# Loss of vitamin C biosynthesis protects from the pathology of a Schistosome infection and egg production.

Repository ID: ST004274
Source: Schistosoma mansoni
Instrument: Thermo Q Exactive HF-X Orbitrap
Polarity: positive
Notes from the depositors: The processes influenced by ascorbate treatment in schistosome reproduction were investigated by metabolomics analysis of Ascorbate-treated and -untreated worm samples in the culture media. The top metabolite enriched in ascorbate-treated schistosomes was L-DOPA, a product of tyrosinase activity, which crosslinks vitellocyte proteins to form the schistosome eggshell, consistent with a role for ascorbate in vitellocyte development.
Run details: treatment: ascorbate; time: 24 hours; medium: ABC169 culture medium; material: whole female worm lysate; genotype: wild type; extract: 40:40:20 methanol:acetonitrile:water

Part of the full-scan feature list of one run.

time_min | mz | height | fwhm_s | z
13.33 | 393.946 | 5.2e4 | 17 | -
13.33 | 265.007 | 4.3e4 | 20 | -
13.35 | 146.980 | 1.0e5 | 59 | -
13.35 | 145.097 | 6.9e4 | 82 | -
13.35 | 228.063 | 5.1e4 | 9 | -
13.35 | 96.922 | 4.6e4 | 14 | -
13.37 | 372.103 | 7.5e4 | 10 | -
13.37 | 122.107 | 5.6e4 | 10 | -
13.37 | 284.221 | 5.1e4 | 13 | -
13.37 | 354.284 | 4.7e4 | 12 | -
13.37 | 175.163 | 4.0e4 | 10 | -
13.38 | 118.065 | 6.7e4 | 10 | -
13.38 | 376.899 | 5.5e4 | 5 | -
13.38 | 454.814 | 5.0e4 | 32 | -
13.38 | 170.117 | 4.8e4 | 13 | -
13.38 | 105.070 | 4.6e4 | 7 | -
13.40 | 124.087 | 1.8e5 | 21 | -
13.40 | 202.107 | 8.0e4 | 25 | -
13.40 | 156.990 | 4.9e4 | 8 | -
13.40 | 212.104 | 4.2e4 | 9 | -
13.42 | 225.399 | 6.0e4 | 10 | -
13.42 | 228.232 | 5.6e4 | 44 | -
13.42 | 170.096 | 3.9e4 | 10 | -
13.42 | 94.045 | 3.8e4 | 8 | -
13.44 | 223.063 | 2.8e5 | 164 | -
13.44 | 87.055 | 8.0e4 | 20 | -
13.44 | 418.891 | 5.7e4 | 12 | -
13.44 | 166.051 | 4.3e4 | 8 | -
13.44 | 186.076 | 4.3e4 | 19 | -
13.46 | 388.127 | 4.9e4 | 8 | -
13.48 | 372.099 | 1.2e5 | 29 | -
13.48 | 317.933 | 9.3e4 | 16 | -
13.48 | 157.097 | 5.8e4 | 24 | -
13.48 | 206.992 | 5.1e4 | 12 | -
13.50 | 264.011 | 2.3e5 | 69 | -
13.50 | 136.087 | 8.3e4 | 54 | -
13.50 | 236.148 | 6.1e4 | 40 | -
13.50 | 370.981 | 5.7e4 | 75 | -
13.52 | 83.060 | 2.5e6 | 47 | -
13.52 | 171.112 | 1.5e6 | 84 | 1
